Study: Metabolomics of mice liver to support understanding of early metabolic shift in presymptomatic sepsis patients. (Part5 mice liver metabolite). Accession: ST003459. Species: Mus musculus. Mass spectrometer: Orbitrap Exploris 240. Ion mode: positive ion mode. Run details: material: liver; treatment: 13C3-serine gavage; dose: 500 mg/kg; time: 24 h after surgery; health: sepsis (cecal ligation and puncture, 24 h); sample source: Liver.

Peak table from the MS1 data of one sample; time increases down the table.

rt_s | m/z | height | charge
556 | 789.315 | 2.9e5 | -
556 | 837.269 | 2.7e5 | -
556 | 745.717 | 2.5e5 | -
556 | 788.371 | 2.2e5 | -
557 | 709.235 | 1.1e6 | -
557 | 834.451 | 1.0e6 | 1
557 | 787.815 | 1.0e6 | -
557 | 886.353 | 9.7e5 | -
557 | 746.773 | 9.7e5 | -
557 | 834.510 | 7.3e5 | -
557 | 363.311 | 6.9e5 | -
557 | 709.485 | 6.7e5 | -
557 | 835.627 | 6.6e5 | -
557 | 886.478 | 6.6e5 | -
557 | 886.290 | 6.3e5 | -
557 | 747.825 | 5.4e5 | -
557 | 746.877 | 5.2e5 | -
557 | 746.825 | 5.1e5 | -
557 | 789.092 | 5.1e5 | -
557 | 791.198 | 5.0e5 | -
557 | 886.602 | 4.7e5 | -
557 | 747.878 | 4.5e5 | -
557 | 109.101 | 4.2e5 | -
557 | 95.085 | 4.2e5 | -
557 | 742.981 | 3.6e5 | -
557 | 750.662 | 3.4e5 | -
557 | 749.296 | 3.4e5 | -
557 | 783.979 | 3.3e5 | -
557 | 837.385 | 2.9e5 | -
557 | 746.931 | 2.9e5 | -
557 | 889.721 | 2.9e5 | -
557 | 833.980 | 2.7e5 | -
557 | 637.970 | 1.6e5 | -
557 | 746.721 | 1.1e6 | -
557 | 834.569 | 8.5e5 | 1
557 | 834.098 | 8.0e5 | -
557 | 709.436 | 7.1e5 | -
557 | 886.228 | 6.1e5 | -
557 | 503.205 | 5.0e5 | -
557 | 310.238 | 4.0e5 | -
557 | 784.093 | 3.9e5 | -
557 | 945.175 | 3.7e5 | -
557 | 385.293 | 3.4e5 | -
557 | 945.508 | 3.1e5 | -
558 | 268.227 | 1.1e6 | -
558 | 191.179 | 9.6e5 | -
558 | 945.444 | 5.2e5 | -
558 | 747.563 | 3.1e5 | -
558 | 233.190 | 3.1e5 | -
559 | 787.759 | 6.4e5 | 3
559 | 834.041 | 4.7e5 | -
559 | 742.770 | 3.3e5 | -
559 | 711.980 | 3.2e5 | -
559 | 790.978 | 2.9e5 | -
559 | 789.425 | 2.1e5 | -
559 | 373.306 | 7.4e5 | -
559 | 835.688 | 2.8e5 | -
561 | 675.462 | 4.1e5 | -
561 | 280.162 | 1.3e5 | -
561 | 429.319 | 6.6e5 | -
561 | 531.258 | 6.5e5 | -
561 | 387.274 | 6.0e5 | -
561 | 746.299 | 3.1e5 | -
563 | 749.504 | 2.0e5 | -
563 | 542.324 | 2.5e5 | -
563 | 782.570 | 2.2e5 | -
563 | 298.877 | 1.4e5 | -
563 | 371.315 | 1.3e5 | -
565 | 398.275 | 2.7e5 | -
565 | 253.216 | 2.4e5 | -
565 | 361.323 | 2.3e5 | -
565 | 271.227 | 1.8e5 | -
565 | 352.306 | 1.3e5 | -
565 | 443.241 | 1.1e5 | -
565 | 405.285 | 9.0e5 | -
566 | 390.358 | 4.2e5 | -
566 | 271.190 | 3.6e5 | -
566 | 293.173 | 2.9e5 | -
566 | 739.605 | 2.9e5 | -
566 | 473.345 | 2.8e5 | -
566 | 267.268 | 2.5e5 | -
566 | 741.458 | 1.6e5 | 2
566 | 388.278 | 1.4e5 | -
566 | 146.974 | 1.0e5 | -
567 | 252.997 | 1.0e5 | -
567 | 344.226 | 3.9e5 | -
567 | 615.455 | 2.5e5 | -
567 | 719.445 | 2.5e5 | 2
567 | 402.339 | 2.1e5 | -
567 | 364.227 | 2.0e5 | -
567 | 115.039 | 1.6e5 | -
567 | 282.883 | 1.0e5 | -
568 | 675.419 | 6.7e5 | 2
568 | 342.308 | 5.2e5 | -
568 | 697.432 | 3.9e5 | 2
568 | 87.084 | 2.1e5 | -
568 | 518.324 | 2.1e5 | -
568 | 623.453 | 1.8e5 | -
568 | 393.309 | 1.6e5 | -
568 | 209.190 | 1.4e5 | -
568 | 211.169 | 1.3e5 | -
568 | 378.813 | 1.2e5 | -
568 | 397.271 | 1.1e6 | -
568 | 153.091 | 1.0e5 | -
569 | 653.406 | 8.6e5 | 2
569 | 87.082 | 4.8e5 | -
569 | 115.075 | 9.8e4 | -
569 | 125.096 | 9.1e4 | -
570 | 631.393 | 1.1e6 | 2
570 | 115.039 | 1.5e5 | -
570 | 565.567 | 1.1e5 | -
571 | 544.845 | 1.2e5 | -
571 | 190.077 | 1.1e5 | -
572 | 616.462 | 3.0e5 | -
572 | 280.225 | 2.7e5 | -
572 | 660.489 | 1.7e5 | -
572 | 601.440 | 1.5e5 | 2
572 | 366.865 | 1.1e5 | -
572 | 200.173 | 9.3e4 | -
572 | 636.399 | 1.1e6 | 1
572 | 294.920 | 3.1e5 | -
572 | 175.090 | 1.1e5 | -
573 | 425.215 | 1.1e6 | 1
573 | 107.070 | 9.4e5 | -
573 | 329.160 | 9.0e5 | -
573 | 258.243 | 8.7e5 | 1
573 | 269.209 | 3.2e5 | -
573 | 572.437 | 2.5e5 | -
573 | 264.253 | 2.4e5 | -
573 | 361.222 | 2.0e5 | -
573 | 615.957 | 2.0e5 | -
573 | 85.101 | 1.0e5 | -
574 | 528.411 | 2.7e5 | -
574 | 484.384 | 3.1e5 | -
574 | 434.276 | 1.6e5 | -
574 | 158.097 | 9.6e4 | -
575 | 291.253 | 1.1e6 | 1
575 | 680.425 | 7.9e5 | 1
575 | 600.468 | 7.2e5 | 1
575 | 396.332 | 4.6e5 | -
575 | 308.280 | 4.0e5 | -
575 | 440.358 | 3.9e5 | -
575 | 335.279 | 3.6e5 | -
575 | 352.306 | 3.5e5 | -
575 | 494.324 | 2.0e5 | -
575 | 408.253 | 1.7e5 | -
575 | 279.232 | 1.5e5 | -
575 | 129.053 | 1.1e5 | -
576 | 284.331 | 5.9e5 | 1
576 | 91.054 | 1.3e5 | -
576 | 297.242 | 1.3e5 | -
576 | 936.569 | 4.7e5 | 1
576 | 468.788 | 1.2e5 | -
576 | 411.262 | 1.0e5 | -
577 | 455.288 | 9.8e5 | 2
577 | 330.337 | 6.2e5 | -
577 | 724.451 | 4.7e5 | 1
577 | 644.494 | 2.6e5 | -
577 | 298.274 | 1.7e5 | -
577 | 115.039 | 1.4e5 | -
577 | 123.080 | 1.2e5 | -
577 | 169.122 | 1.1e5 | -
577 | 235.206 | 1.1e5 | -
578 | 892.542 | 7.7e5 | 1
578 | 433.274 | 3.4e5 | 2
578 | 341.172 | 2.4e5 | -
578 | 320.243 | 1.8e5 | -
578 | 579.427 | 1.5e5 | -
578 | 225.132 | 1.1e5 | -
578 | 768.478 | 2.2e5 | -
578 | 149.961 | 1.2e5 | -
579 | 241.216 | 2.1e5 | -
579 | 593.944 | 1.9e5 | -
580 | 387.274 | 2.4e5 | -
580 | 443.241 | 1.2e5 | -
580 | 405.285 | 8.4e5 | 1
580 | 375.290 | 4.6e5 | 2
580 | 452.280 | 1.8e5 | -
580 | 298.347 | 1.5e5 | -
580 | 189.978 | 8.9e4 | -
581 | 185.117 | 1.1e6 | -
581 | 231.159 | 1.0e6 | -
581 | 325.178 | 2.6e5 | -
581 | 139.112 | 2.2e5 | -
581 | 585.362 | 2.1e5 | -
581 | 121.101 | 1.3e5 | -
581 | 332.279 | 1.1e5 | -
582 | 397.304 | 3.7e5 | -
582 | 199.133 | 2.1e5 | -
582 | 746.562 | 1.3e5 | -
582 | 129.054 | 9.6e4 | -
582 | 672.411 | 9.7e5 | 1
582 | 301.216 | 1.4e5 | -
582 | 424.363 | 1.2e5 | -
582 | 419.818 | 1.1e5 | -
583 | 593.442 | 2.7e5 | -
584 | 628.384 | 8.3e5 | 1
584 | 441.330 | 1.8e5 | -
584 | 318.264 | 6.5e5 | -
584 | 584.358 | 5.2e5 | -
584 | 394.329 | 2.7e5 | -
584 | 557.414 | 1.6e5 | -
584 | 287.243 | 1.3e5 | -
584 | 759.574 | 1.2e5 | -
585 | 540.332 | 3.7e5 | 1
585 | 372.347 | 3.6e5 | -
585 | 496.306 | 2.7e5 | -
585 | 177.112 | 1.9e5 | -
586 | 444.362 | 3.4e5 | -
586 | 449.318 | 1.4e5 | -
586 | 179.107 | 9.5e4 | -
586 | 520.333 | 9.3e4 | -
587 | 267.268 | 1.2e5 | -
587 | 521.829 | 1.2e5 | -
587 | 87.085 | 8.9e4 | -
587 | 206.089 | 8.4e4 | -
588 | 343.295 | 2.1e5 | -
588 | 267.194 | 1.9e5 | -
588 | 279.232 | 8.9e4 | -
588 | 221.117 | 9.9e4 | -
588 | 469.296 | 8.4e4 | -
589 | 406.121 | 2.0e5 | -
589 | 227.201 | 2.4e5 | -
589 | 209.190 | 1.6e5 | -
589 | 115.038 | 1.4e5 | -
589 | 244.227 | 1.0e5 | -
590 | 123.055 | 8.4e4 | -
591 | 535.400 | 1.4e5 | -
591 | 199.126 | 8.8e4 | -
591 | 383.141 | 2.4e5 | -
591 | 571.931 | 1.6e5 | -
591 | 299.222 | 1.2e5 | -
591 | 339.214 | 1.1e5 | -
592 | 214.217 | 2.2e5 | -
592 | 240.232 | 1.0e5 | -
593 | 87.082 | 5.4e5 | -
593 | 189.112 | 1.1e5 | -
593 | 804.491 | 9.4e4 | -
593 | 213.160 | 8.4e4 | -
593 | 557.348 | 8.2e4 | -
593 | 301.238 | 1.3e5 | -
593 | 257.248 | 9.0e4 | -
595 | 343.332 | 7.5e5 | 1
595 | 289.237 | 1.7e5 | -
595 | 311.220 | 1.2e5 | -
595 | 175.090 | 9.6e4 | -
595 | 507.793 | 8.5e4 | -
596 | 253.216 | 1.9e5 | -
596 | 513.387 | 1.1e5 | -
596 | 269.211 | 9.6e4 | -
596 | 150.027 | 8.7e4 | -
597 | 276.290 | 1.4e5 | -
597 | 127.112 | 1.3e5 | -
597 | 535.335 | 9.2e4 | -
597 | 129.055 | 8.9e4 | -
597 | 615.455 | 8.4e4 | -
597 | 243.195 | 1.6e5 | -
597 | 356.352 | 1.5e5 | -
597 | 412.378 | 1.3e5 | -
598 | 285.242 | 3.2e5 | -
598 | 329.211 | 2.0e5 | -
598 | 237.221 | 9.1e4 | -
599 | 571.429 | 2.4e5 | 1
599 | 590.322 | 1.8e5 | -
599 | 570.421 | 1.7e5 | -
599 | 89.071 | 8.6e4 | -
599 | 371.101 | 3.6e5 | -
599 | 480.157 | 3.3e5 | -
599 | 297.082 | 3.2e5 | -
599 | 167.055 | 1.5e5 | -
599 | 526.395 | 1.4e5 | -
599 | 193.122 | 8.8e4 | -
600 | 445.120 | 3.2e5 | -
600 | 223.064 | 2.2e5 | -
600 | 482.369 | 1.4e5 | -
601 | 183.174 | 9.9e4 | -
601 | 491.374 | 1.2e5 | -
601 | 631.392 | 1.0e5 | -
601 | 258.214 | 8.8e4 | -
602 | 566.322 | 2.3e5 | -
602 | 332.860 | 8.7e4 | -
603 | 542.322 | 8.2e5 | 1
603 | 400.342 | 1.5e5 | -
603 | 358.241 | 1.4e5 | -
603 | 273.185 | 1.1e5 | -
603 | 359.243 | 9.9e4 | -
603 | 294.241 | 3.4e5 | -
603 | 367.251 | 1.8e5 | -
603 | 502.293 | 1.5e5 | -
603 | 543.842 | 9.5e4 | -
603 | 291.195 | 8.7e4 | -
604 | 353.230 | 3.1e5 | -
604 | 350.947 | 9.4e4 | -
605 | 398.232 | 8.8e4 | -
605 | 98.079 | 8.6e4 | -
607 | 549.416 | 2.4e5 | -
607 | 86.060 | 8.2e4 | -
607 | 277.180 | 8.9e4 | -
608 | 360.362 | 1.6e5 | -
608 | 213.160 | 8.5e4 | -
609 | 549.918 | 1.3e5 | -
609 | 804.489 | 1.3e5 | -
609 | 239.200 | 8.2e4 | -
609 | 309.240 | 1.3e5 | -
610 | 228.232 | 8.9e5 | 1
610 | 250.214 | 1.5e5 | -
610 | 314.277 | 9.4e4 | -
610 | 557.348 | 9.4e4 | -
610 | 197.154 | 8.4e4 | -
611 | 565.855 | 9.5e4 | -
611 | 364.834 | 8.9e4 | -
611 | 323.916 | 8.5e4 | -
612 | 299.258 | 7.3e5 | 1
612 | 321.240 | 1.5e5 | -
612 | 313.274 | 5.1e5 | -
612 | 513.322 | 9.1e4 | -
614 | 387.322 | 1.2e5 | -
615 | 498.400 | 1.0e5 | -
615 | 760.463 | 1.0e5 | -
615 | 782.569 | 9.4e4 | -
616 | 261.242 | 6.3e5 | -
616 | 303.289 | 1.9e5 | -
616 | 320.316 | 1.8e5 | -
616 | 568.340 | 2.6e5 | 1
616 | 326.269 | 1.6e5 | -
616 | 467.875 | 8.2e4 | -
617 | 385.154 | 4.5e5 | -
617 | 311.295 | 1.5e5 | -
617 | 401.128 | 9.2e4 | -
617 | 410.348 | 8.7e4 | -
617 | 380.337 | 8.3e4 | -
617 | 631.392 | 8.2e4 | -
617 | 454.374 | 8.2e4 | -
618 | 363.172 | 7.8e5 | 1
618 | 194.115 | 4.9e5 | -
618 | 305.269 | 1.6e5 | -
618 | 394.214 | 1.5e5 | -
618 | 127.112 | 1.2e5 | -
618 | 151.112 | 8.4e4 | -
618 | 287.149 | 8.3e4 | -
618 | 283.263 | 3.9e5 | -
618 | 325.235 | 1.6e5 | -
618 | 527.904 | 1.2e5 | -
618 | 521.326 | 1.1e5 | -
618 | 352.246 | 1.1e5 | -
618 | 322.295 | 8.8e4 | -
618 | 187.133 | 8.4e4 | -
620 | 114.066 | 8.9e4 | -
620 | 113.096 | 8.2e4 | -
620 | 370.295 | 2.3e5 | -
620 | 399.272 | 9.4e4 | -
620 | 284.267 | 9.0e4 | -
620 | 364.834 | 8.2e4 | -
621 | 544.340 | 2.3e5 | -
621 | 527.403 | 2.1e5 | -
622 | 760.463 | 9.0e4 | -
622 | 471.796 | 7.2e5 | -
622 | 507.793 | 4.2e5 | -
622 | 294.920 | 3.9e5 | -
622 | 521.772 | 3.9e5 | -
622 | 481.817 | 1.3e5 | -
622 | 129.055 | 9.2e4 | -
622 | 300.290 | 8.4e4 | -
622 | 548.452 | 8.2e4 | -
623 | 87.082 | 5.9e5 | -
624 | 458.348 | 8.7e4 | -
624 | 557.348 | 8.2e4 | -
624 | 520.340 | 6.0e5 | 1
624 | 414.321 | 1.2e5 | -
624 | 463.342 | 9.5e4 | -
625 | 570.356 | 1.2e5 | -
625 | 321.240 | 1.0e5 | -
626 | 70.065 | 8.6e4 | -
627 | 347.316 | 1.9e5 | -
627 | 441.330 | 1.3e5 | -
628 | 364.342 | 4.9e5 | 1
628 | 471.236 | 4.4e5 | 1
628 | 449.254 | 3.3e5 | -
628 | 444.299 | 3.0e5 | -
628 | 487.210 | 1.9e5 | -
628 | 485.811 | 1.1e6 | -
628 | 503.822 | 5.7e5 | -
628 | 371.101 | 4.3e5 | 1
628 | 505.892 | 9.4e4 | -
630 | 243.195 | 8.9e4 | -
630 | 257.247 | 8.3e4 | -
631 | 294.920 | 7.5e5 | -
631 | 503.822 | 7.1e5 | -
631 | 228.232 | 4.4e5 | -
631 | 470.812 | 3.9e5 | -
631 | 507.793 | 2.8e5 | -
632 | 505.390 | 1.5e5 | -
632 | 491.309 | 1.0e5 | -
632 | 733.551 | 9.0e4 | -
632 | 688.521 | 3.1e5 | 1
632 | 314.269 | 1.9e5 | -
633 | 309.241 | 8.2e4 | -
634 | 691.350 | 9.1e4 | -
634 | 296.899 | 8.6e4 | -
634 | 491.423 | 8.3e4 | -
